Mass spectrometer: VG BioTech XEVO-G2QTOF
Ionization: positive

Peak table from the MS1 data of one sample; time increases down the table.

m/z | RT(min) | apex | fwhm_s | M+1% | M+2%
643.195 | 5.26 | 4.5e2 | 2 | - | -
903.492 | 5.26 | 3.3e2 | 2 | - | -
1019.375 | 5.26 | 3.3e2 | 2 | - | -
636.325 | 5.26 | 3.2e2 | 1 | - | -
525.185 | 5.26 | 3.3e2 | 1 | - | -
576.297 | 5.27 | 7.9e2 | 3 | - | -
773.434 | 5.27 | 3.5e2 | 1 | - | -
527.191 | 5.27 | 7.4e2 | 3 | - | -
130.967 | 5.27 | 4.2e2 | 3 | - | -
663.113 | 5.27 | 5.4e2 | 1 | - | -
597.201 | 5.28 | 7.6e2 | 3 | - | -
576.308 | 5.28 | 4.5e2 | 1 | 34 | -
110.020 | 5.28 | 3.7e2 | 2 | - | -
158.963 | 5.28 | 6.8e2 | 1 | - | -
763.250 | 5.28 | 3.5e2 | 1 | - | -
819.289 | 5.28 | 3.4e2 | 1 | - | -
818.276 | 5.29 | 4.9e2 | 1 | - | -
1117.321 | 5.29 | 3.7e2 | 1 | - | -
749.126 | 5.29 | 3.4e2 | 1 | - | -
763.273 | 5.29 | 3.4e2 | 2 | - | -
529.218 | 5.29 | 3.3e2 | 1 | - | -
447.303 | 5.29 | 3.3e2 | 1 | - | -
762.256 | 5.29 | 6.8e2 | 1 | - | -
1018.340 | 5.29 | 4.2e2 | 1 | - | -
818.285 | 5.30 | 7.2e2 | 3 | - | -
611.181 | 5.30 | 8.6e2 | 1 | 23 | -
1117.344 | 5.30 | 5.8e2 | 2 | 48 | -
484.206 | 5.30 | 4.9e2 | 1 | - | -
616.291 | 5.30 | 5.6e2 | 2 | 47 | -
1218.323 | 5.31 | 3.6e2 | 1 | - | -
529.205 | 5.31 | 6.6e2 | 2 | 35 | -
491.165 | 5.31 | 5.4e2 | 1 | - | -
447.310 | 5.31 | 4.0e2 | 1 | 37 | -
1119.331 | 5.32 | 6.0e2 | 1 | - | -
745.142 | 5.32 | 4.8e2 | 0 | - | -
513.195 | 5.32 | 3.8e2 | 1 | - | -
1217.305 | 5.32 | 5.3e2 | 2 | - | -
1219.346 | 5.32 | 3.2e2 | 1 | - | -
453.266 | 5.32 | 3.9e2 | 3 | - | -
632.181 | 5.32 | 4.2e2 | 2 | - | -
597.197 | 5.32 | 3.5e2 | 1 | - | -
1119.378 | 5.32 | 3.4e2 | 3 | - | -
495.187 | 5.32 | 3.7e2 | 3 | - | -
466.192 | 5.33 | 6.4e2 | 3 | - | -
745.129 | 5.33 | 3.9e2 | 1 | - | -
1140.379 | 5.33 | 3.6e2 | 1 | - | -
529.203 | 5.33 | 5.7e2 | 0 | - | -
449.193 | 5.33 | 4.1e2 | 1 | - | -
169.978 | 5.33 | 3.3e2 | 1 | - | -
1120.356 | 5.34 | 4.2e2 | 3 | 58 | -
195.134 | 5.34 | 4.0e2 | 0 | - | -
111.022 | 5.34 | 3.8e2 | 1 | - | -
475.174 | 5.34 | 3.4e2 | 1 | - | -
621.188 | 5.34 | 4.0e2 | 1 | 22 | -
529.213 | 5.34 | 7.3e2 | 1 | - | -
447.313 | 5.34 | 5.6e2 | 1 | - | -
1217.314 | 5.35 | 7.3e2 | 1 | - | -
495.202 | 5.35 | 3.4e2 | 1 | - | -
1138.348 | 5.35 | 8.6e2 | 1 | - | -
466.189 | 5.35 | 5.4e2 | 1 | - | -
513.216 | 5.35 | 4.2e2 | 1 | - | -
453.268 | 5.35 | 3.4e2 | 2 | - | -
1021.391 | 5.35 | 3.4e2 | 1 | - | -
612.173 | 5.35 | 4.1e2 | 2 | - | -
651.203 | 5.35 | 3.6e2 | 1 | - | -
607.156 | 5.36 | 5.5e2 | 1 | - | -
573.145 | 5.36 | 4.3e2 | 2 | 39 | -
1119.352 | 5.36 | 5.7e2 | 2 | - | -
594.163 | 5.36 | 5.4e2 | 2 | - | -
335.162 | 5.37 | 3.8e2 | 1 | - | -
466.198 | 5.37 | 3.4e2 | 1 | - | -
169.977 | 5.37 | 3.9e2 | 1 | - | -
611.150 | 5.37 | 4.4e2 | 1 | - | -
621.177 | 5.37 | 4.8e2 | 1 | - | -
1021.393 | 5.37 | 3.2e2 | 1 | - | -
363.108 | 5.37 | 6.4e2 | 2 | - | -
155.107 | 5.37 | 3.8e2 | 4 | - | -
513.208 | 5.38 | 3.9e2 | 1 | - | -
553.253 | 5.38 | 3.6e2 | 1 | 28 | -
130.967 | 5.38 | 4.1e2 | 1 | - | -
621.183 | 5.38 | 5.7e2 | 2 | - | -
644.210 | 5.38 | 3.4e2 | 1 | 29 | -
186.956 | 5.39 | 3.7e2 | 1 | - | -
494.200 | 5.40 | 3.5e2 | 1 | - | -
494.184 | 5.40 | 3.3e2 | 1 | - | -
509.170 | 5.40 | 4.6e2 | 1 | - | -
169.976 | 5.40 | 3.7e2 | 1 | - | -
650.184 | 5.40 | 6.4e2 | 2 | - | -
648.422 | 5.40 | 3.2e2 | 1 | - | -
619.282 | 5.40 | 3.2e2 | 3 | - | -
579.182 | 5.41 | 4.1e2 | 1 | - | -
553.242 | 5.41 | 3.8e2 | 3 | - | -
592.165 | 5.41 | 6.1e2 | 1 | - | -
169.977 | 5.41 | 4.0e2 | 7 | - | -
648.403 | 5.42 | 4.1e2 | 2 | - | -
567.212 | 5.42 | 6.6e2 | 1 | - | -
650.198 | 5.42 | 4.6e2 | 1 | - | -
609.150 | 5.42 | 4.6e2 | 0 | - | -
580.189 | 5.42 | 3.3e2 | 1 | - | -
567.232 | 5.43 | 3.3e2 | 1 | - | -
568.222 | 5.44 | 3.7e2 | 1 | - | -
130.967 | 5.44 | 4.4e2 | 1 | - | -
110.020 | 5.44 | 6.2e2 | 4 | - | -
567.214 | 5.44 | 8.7e2 | 2 | 20 | -
154.990 | 5.44 | 3.5e2 | 1 | - | -
510.176 | 5.45 | 3.4e2 | 1 | - | -
579.190 | 5.45 | 5.3e2 | 2 | - | -
186.955 | 5.45 | 5.0e2 | 2 | - | -
511.201 | 5.45 | 4.0e2 | 1 | - | -
112.018 | 5.46 | 5.1e2 | 4 | - | -
609.162 | 5.46 | 4.0e2 | 3 | - | -
608.153 | 5.47 | 4.5e2 | 1 | - | -
567.218 | 5.47 | 4.4e2 | 0 | - | -
533.217 | 5.48 | 5.7e2 | 2 | - | -
638.203 | 5.48 | 3.3e2 | 2 | - | -
453.263 | 5.48 | 3.3e2 | 1 | - | -
185.155 | 5.48 | 3.5e2 | 1 | - | -
579.186 | 5.48 | 3.3e2 | 1 | - | -
139.112 | 5.48 | 3.2e2 | 2 | - | -
608.154 | 5.49 | 4.2e2 | 1 | - | -
435.253 | 5.49 | 6.1e2 | 2 | - | -
638.198 | 5.49 | 4.4e2 | 2 | - | -
533.220 | 5.49 | 4.4e2 | 1 | - | -
640.188 | 5.50 | 4.4e2 | 1 | - | -
511.197 | 5.50 | 6.2e2 | 2 | - | -
552.227 | 5.50 | 3.5e2 | 2 | - | -
650.286 | 5.50 | 3.2e2 | 1 | - | -
593.173 | 5.51 | 7.5e2 | 2 | - | -
574.290 | 5.51 | 3.5e2 | 1 | - | -
513.238 | 5.51 | 4.2e2 | 0 | - | -
594.172 | 5.51 | 3.8e2 | 1 | - | -
608.152 | 5.52 | 4.0e2 | 1 | - | -
433.240 | 5.52 | 5.3e2 | 1 | - | -
593.167 | 5.52 | 8.4e2 | 1 | - | -
650.302 | 5.52 | 4.9e2 | 3 | - | -
627.153 | 5.52 | 4.6e2 | 1 | - | -
569.229 | 5.53 | 5.7e2 | 1 | - | -
204.133 | 5.53 | 4.9e2 | 3 | - | -
433.235 | 5.54 | 9.0e2 | 3 | 32 | -
1151.320 | 5.54 | 6.1e2 | 0 | - | -
510.191 | 5.54 | 4.9e2 | 1 | - | -
761.119 | 5.54 | 3.4e2 | 1 | 36 | -
607.153 | 5.54 | 5.0e2 | 1 | - | -
532.205 | 5.55 | 3.5e2 | 2 | - | -
1151.326 | 5.56 | 9.2e2 | 1 | 73 | -
1151.345 | 5.56 | 8.5e2 | 1 | - | -
1169.352 | 5.56 | 4.4e2 | 2 | 70 | -
765.122 | 5.56 | 3.7e2 | 2 | - | -
567.209 | 5.56 | 5.9e2 | 2 | - | -
510.183 | 5.56 | 6.0e2 | 3 | - | -
737.111 | 5.56 | 3.9e2 | 1 | - | -
1249.323 | 5.56 | 4.7e2 | 1 | - | -
549.211 | 5.56 | 6.4e2 | 1 | 54 | -
499.194 | 5.56 | 5.2e2 | 1 | - | -
567.224 | 5.56 | 5.2e2 | 4 | - | -
567.235 | 5.57 | 3.4e2 | 1 | - | -
667.194 | 5.57 | 5.6e2 | 3 | - | -
510.190 | 5.57 | 4.5e2 | 3 | - | -
1250.320 | 5.57 | 4.6e2 | 1 | - | -
499.200 | 5.57 | 4.0e2 | 1 | - | -
547.196 | 5.57 | 6.7e2 | 1 | - | -
761.140 | 5.57 | 4.6e2 | 1 | - | -
763.130 | 5.58 | 5.9e2 | 3 | 27 | -
529.209 | 5.58 | 9.0e2 | 1 | - | -
667.183 | 5.58 | 4.2e2 | 1 | - | -
1151.330 | 5.58 | 6.5e2 | 1 | - | -
568.219 | 5.58 | 6.0e2 | 3 | - | -
761.122 | 5.59 | 3.7e2 | 1 | 40 | -
547.206 | 5.60 | 7.1e2 | 2 | - | -
546.216 | 5.60 | 5.9e2 | 2 | - | -
546.194 | 5.60 | 4.4e2 | 1 | - | -
499.195 | 5.60 | 4.5e2 | 2 | - | -
627.146 | 5.61 | 3.3e2 | 1 | - | -
466.193 | 5.61 | 3.8e2 | 2 | - | -
608.154 | 5.61 | 7.5e2 | 2 | - | -
467.202 | 5.61 | 3.3e2 | 1 | - | -
467.212 | 5.62 | 3.8e2 | 1 | - | -
493.181 | 5.62 | 3.4e2 | 1 | - | -
546.231 | 5.62 | 3.9e2 | 1 | - | -
608.168 | 5.62 | 3.9e2 | 1 | - | -
763.132 | 5.62 | 3.2e2 | 2 | - | -
608.145 | 5.63 | 6.9e2 | 1 | - | -
467.202 | 5.63 | 3.6e2 | 0 | - | -
139.111 | 5.63 | 3.6e2 | 3 | - | -
528.210 | 5.63 | 3.3e2 | 1 | - | -
674.223 | 5.64 | 4.7e2 | 1 | - | -
579.190 | 5.65 | 4.4e2 | 4 | - | -
674.235 | 5.65 | 3.7e2 | 2 | - | -
169.977 | 5.65 | 4.2e2 | 3 | - | -
110.020 | 5.66 | 5.8e2 | 2 | - | -
590.273 | 5.66 | 3.4e2 | 1 | - | -
579.198 | 5.66 | 3.9e2 | 1 | - | -
186.957 | 5.66 | 4.2e2 | 10 | - | -
128.951 | 5.68 | 3.5e2 | 2 | - | -
608.151 | 5.68 | 3.2e2 | 2 | - | -
491.182 | 5.69 | 3.8e2 | 1 | - | -
607.160 | 5.69 | 3.4e2 | 1 | - | -
528.192 | 5.70 | 7.4e2 | 2 | - | -
512.191 | 5.70 | 5.5e2 | 1 | - | -
636.312 | 5.70 | 3.3e2 | 1 | 39 | -
528.200 | 5.70 | 6.8e2 | 3 | - | -
493.188 | 5.70 | 6.1e2 | 0 | 29 | -
607.142 | 5.71 | 5.2e2 | 2 | - | -
544.220 | 5.71 | 5.1e2 | 3 | - | -
128.950 | 5.71 | 3.3e2 | 4 | - | -
492.178 | 5.71 | 3.5e2 | 4 | - | -
481.185 | 5.71 | 3.4e2 | 4 | - | -
531.208 | 5.71 | 4.5e2 | 3 | - | -
636.325 | 5.72 | 7.0e2 | 2 | 26 | -
565.147 | 5.72 | 4.0e2 | 3 | - | -
595.191 | 5.72 | 3.9e2 | 2 | - | -
325.089 | 5.74 | 3.6e2 | 3 | - | -
130.966 | 5.74 | 5.5e2 | 4 | - | -
567.163 | 5.74 | 5.2e2 | 2 | - | -
513.207 | 5.74 | 3.4e2 | 2 | - | -
546.235 | 5.75 | 3.9e2 | 4 | - | -
139.111 | 5.75 | 4.0e2 | 1 | - | -
717.303 | 5.75 | 3.4e2 | 1 | 58 | -
548.205 | 5.75 | 3.3e2 | 3 | - | -
186.953 | 5.76 | 4.9e2 | 3 | - | -
112.018 | 5.76 | 5.6e2 | 3 | - | -
606.233 | 5.76 | 4.8e2 | 1 | - | -
717.310 | 5.76 | 3.2e2 | 2 | 62 | -
153.127 | 5.76 | 3.2e2 | 1 | - | -
530.216 | 5.76 | 5.2e2 | 1 | - | -
530.203 | 5.77 | 4.6e2 | 1 | - | -
449.245 | 5.77 | 3.9e2 | 1 | - | -
509.178 | 5.78 | 5.0e2 | 1 | - | -
550.214 | 5.78 | 4.0e2 | 1 | - | -
548.216 | 5.79 | 4.1e2 | 2 | - | -
509.185 | 5.79 | 3.9e2 | 1 | - | -
579.188 | 5.79 | 6.0e2 | 3 | - | -
432.224 | 5.79 | 7.2e2 | 3 | - | -
139.110 | 5.79 | 3.3e2 | 1 | - | -
614.224 | 5.80 | 5.0e2 | 3 | - | -
531.208 | 5.80 | 6.6e2 | 1 | - | -
153.126 | 5.81 | 3.3e2 | 1 | - | -
599.186 | 5.82 | 5.4e2 | 1 | - | -
547.218 | 5.83 | 3.7e2 | 1 | - | -
449.232 | 5.84 | 6.4e2 | 1 | - | -
186.957 | 5.85 | 3.7e2 | 2 | - | -
112.018 | 5.85 | 5.1e2 | 4 | - | -
110.020 | 5.86 | 5.3e2 | 4 | - | -
504.212 | 5.88 | 3.4e2 | 1 | - | -
509.183 | 5.88 | 4.7e2 | 2 | 35 | -
533.213 | 5.88 | 4.0e2 | 2 | - | -
539.206 | 5.89 | 3.2e2 | 3 | - | -
513.205 | 5.89 | 3.3e2 | 1 | - | -
493.184 | 5.89 | 4.4e2 | 1 | - | -
530.209 | 5.89 | 6.3e2 | 3 | - | -
612.162 | 5.89 | 5.8e2 | 2 | - | -
643.391 | 5.89 | 4.4e2 | 1 | - | -
745.126 | 5.89 | 3.8e2 | 2 | - | -
539.219 | 5.90 | 3.8e2 | 1 | 27 | -
1021.383 | 5.90 | 4.6e2 | 3 | - | -
513.198 | 5.90 | 4.5e2 | 1 | - | -
555.264 | 5.90 | 3.3e2 | 1 | 31 | -
749.112 | 5.90 | 3.6e2 | 2 | - | -
612.189 | 5.91 | 3.6e2 | 1 | - | -
532.219 | 5.91 | 3.3e2 | 1 | - | -
749.141 | 5.91 | 4.1e2 | 2 | - | -
153.126 | 5.91 | 3.2e2 | 3 | - | -
597.205 | 5.91 | 3.8e2 | 2 | - | -
564.205 | 5.91 | 4.6e2 | 1 | - | -
747.140 | 5.91 | 8.7e2 | 3 | - | -
1121.372 | 5.91 | 3.9e2 | 2 | - | -
651.197 | 5.92 | 7.2e2 | 4 | - | -
564.197 | 5.92 | 4.4e2 | 2 | - | -
721.111 | 5.92 | 3.3e2 | 2 | - | -
537.252 | 5.92 | 3.3e2 | 2 | - | -
1039.398 | 5.92 | 3.7e2 | 2 | - | -
748.141 | 5.92 | 3.5e2 | 2 | - | -
569.229 | 5.92 | 3.5e2 | 1 | 49 | -
1217.320 | 5.92 | 5.9e2 | 2 | 65 | -
1140.388 | 5.92 | 5.4e2 | 1 | - | -
745.141 | 5.93 | 4.2e2 | 1 | 39 | -
493.185 | 5.93 | 3.7e2 | 2 | 19 | -
555.265 | 5.93 | 3.8e2 | 1 | - | -
459.160 | 5.93 | 3.2e2 | 3 | 44 | -
651.190 | 5.93 | 5.4e2 | 1 | - | -
469.263 | 5.94 | 9.3e2 | 3 | - | -
749.129 | 5.94 | 4.8e2 | 3 | - | -
745.135 | 5.94 | 3.7e2 | 1 | - | -
909.437 | 5.94 | 3.6e2 | 1 | - | -
747.132 | 5.94 | 6.2e2 | 1 | - | -
569.254 | 5.94 | 3.5e2 | 2 | - | -
529.226 | 5.94 | 3.4e2 | 0 | - | -
111.021 | 5.95 | 6.7e2 | 1 | - | -
532.214 | 5.95 | 4.3e2 | 1 | - | -
1139.367 | 5.95 | 3.8e2 | 1 | - | -
745.141 | 5.95 | 3.3e2 | 2 | - | -
747.141 | 5.96 | 5.4e2 | 1 | - | -
531.212 | 5.96 | 3.9e2 | 1 | - | -
747.123 | 5.96 | 3.3e2 | 1 | - | -
186.956 | 5.96 | 3.5e2 | 1 | - | -
643.372 | 5.96 | 3.2e2 | 1 | - | -
488.275 | 5.97 | 3.7e2 | 3 | - | -
634.306 | 5.97 | 3.6e2 | 1 | 49 | -
600.285 | 5.97 | 8.0e2 | 1 | - | -
469.257 | 5.97 | 5.5e2 | 1 | - | -
662.279 | 5.98 | 3.5e2 | 1 | - | -
487.270 | 5.98 | 4.3e2 | 0 | - | -
565.197 | 5.99 | 4.3e2 | 1 | - | -
662.264 | 5.99 | 7.1e2 | 3 | 59 | -
169.975 | 6.00 | 3.6e2 | 1 | - | -
453.267 | 6.00 | 3.4e2 | 1 | - | -
565.206 | 6.00 | 3.3e2 | 1 | - | -
163.036 | 6.00 | 3.3e2 | 1 | - | -
552.238 | 6.01 | 9.1e2 | 1 | - | -
611.259 | 6.01 | 5.6e2 | 2 | - | -
533.232 | 6.01 | 3.4e2 | 1 | - | -
169.085 | 6.02 | 7.3e2 | 3 | - | -
610.266 | 6.02 | 6.6e2 | 3 | - | -
553.235 | 6.02 | 3.8e2 | 3 | - | -
1137.476 | 6.02 | 8.8e2 | 2 | 58 | -
573.255 | 6.02 | 4.7e2 | 1 | - | -
453.258 | 6.02 | 4.3e2 | 1 | - | -
302.571 | 6.02 | 4.3e2 | 1 | - | -
435.252 | 6.02 | 9.1e2 | 3 | 31 | -
566.152 | 6.02 | 6.2e2 | 1 | 41 | -
361.109 | 6.02 | 4.5e2 | 1 | - | -
303.568 | 6.03 | 6.2e2 | 2 | - | -
533.217 | 6.03 | 5.2e2 | 3 | - | -
418.244 | 6.03 | 3.8e2 | 3 | - | -
515.210 | 6.03 | 6.6e2 | 2 | 40 | -
1078.444 | 6.03 | 5.3e2 | 1 | - | -
549.174 | 6.03 | 3.2e2 | 1 | - | -
550.204 | 6.03 | 8.2e2 | 1 | - | -
453.256 | 6.03 | 6.6e2 | 0 | - | -
1018.367 | 6.03 | 4.2e2 | 3 | - | -
303.566 | 6.04 | 6.5e2 | 2 | 53 | -
609.159 | 6.04 | 5.3e2 | 2 | 31 | -
389.243 | 6.04 | 4.0e2 | 1 | - | -
597.247 | 6.04 | 3.9e2 | 3 | - | -
354.109 | 6.04 | 3.4e2 | 1 | 36 | -
573.250 | 6.04 | 6.9e2 | 1 | 21 | -
1079.398 | 6.04 | 3.5e2 | 1 | - | -
567.147 | 6.04 | 3.3e2 | 2 | - | -
1017.361 | 6.04 | 8.7e2 | 1 | - | -
302.567 | 6.04 | 6.4e2 | 2 | - | -
1091.346 | 6.04 | 3.5e2 | 1 | - | -
1070.398 | 6.04 | 8.8e2 | 2 | 54 | -
515.205 | 6.04 | 4.9e2 | 0 | - | -
1079.431 | 6.05 | 6.3e2 | 3 | - | -
1018.343 | 6.05 | 5.4e2 | 1 | - | -
566.167 | 6.05 | 3.4e2 | 1 | - | -
493.171 | 6.05 | 4.4e2 | 1 | - | -
526.207 | 6.05 | 3.8e2 | 1 | - | -
611.251 | 6.05 | 3.2e2 | 1 | - | -
512.187 | 6.05 | 3.2e2 | 1 | - | -
566.147 | 6.05 | 6.3e2 | 2 | - | -
552.228 | 6.05 | 3.9e2 | 2 | - | -
566.153 | 6.05 | 6.4e2 | 2 | - | -
611.262 | 6.06 | 4.3e2 | 1 | - | -
533.225 | 6.06 | 3.9e2 | 1 | - | -
110.020 | 6.07 | 5.4e2 | 4 | - | -
609.173 | 6.07 | 3.2e2 | 1 | 48 | -
211.133 | 6.07 | 6.5e2 | 4 | - | -
551.218 | 6.07 | 4.3e2 | 1 | - | -
193.122 | 6.07 | 3.4e2 | 1 | - | -
570.253 | 6.08 | 5.7e2 | 1 | - | -
169.979 | 6.09 | 3.4e2 | 1 | - | -
551.233 | 6.09 | 3.7e2 | 1 | - | -
153.126 | 6.09 | 3.6e2 | 2 | - | -
624.213 | 6.10 | 3.4e2 | 1 | - | -
186.955 | 6.10 | 3.2e2 | 4 | - | -
624.201 | 6.10 | 3.7e2 | 1 | 36 | -
169.977 | 6.11 | 4.3e2 | 5 | - | -
184.986 | 6.13 | 3.7e2 | 3 | - | -
128.951 | 6.13 | 3.6e2 | 1 | - | -
509.177 | 6.14 | 7.3e2 | 1 | - | -
130.966 | 6.14 | 5.1e2 | 2 | - | -
213.146 | 6.14 | 3.6e2 | 1 | - | -
623.206 | 6.15 | 3.8e2 | 2 | 46 | -
635.303 | 6.15 | 4.9e2 | 1 | - | -
400.357 | 6.16 | 8.6e2 | 2 | - | -
400.363 | 6.16 | 6.8e2 | 1 | - | -
635.311 | 6.17 | 9.1e2 | 3 | - | -
509.184 | 6.17 | 3.9e2 | 2 | - | -
244.191 | 6.19 | 6.0e2 | 0 | - | -
128.950 | 6.19 | 3.9e2 | 1 | - | -
158.001 | 6.19 | 3.5e2 | 1 | - | -
208.169 | 6.20 | 3.8e2 | 1 | - | -
512.202 | 6.20 | 6.6e2 | 1 | - | -
547.238 | 6.20 | 3.2e2 | 3 | - | -
635.318 | 6.21 | 3.4e2 | 1 | - | -
546.229 | 6.21 | 8.4e2 | 2 | - | -
634.304 | 6.21 | 7.6e2 | 0 | - | -
208.170 | 6.22 | 3.7e2 | 1 | - | -
227.168 | 6.22 | 3.4e2 | 0 | - | -
493.184 | 6.22 | 8.3e2 | 3 | 30 | -
567.164 | 6.22 | 6.9e2 | 3 | 36 | -
546.236 | 6.23 | 6.8e2 | 3 | - | -
567.172 | 6.23 | 4.5e2 | 1 | - | -
400.355 | 6.23 | 4.0e2 | 3 | - | -
546.218 | 6.23 | 3.8e2 | 2 | - | -
169.979 | 6.23 | 3.4e2 | 1 | - | -
158.002 | 6.24 | 3.2e2 | 4 | - | -
111.521 | 6.26 | 3.2e2 | 3 | - | -
130.966 | 6.26 | 3.4e2 | 2 | - | -
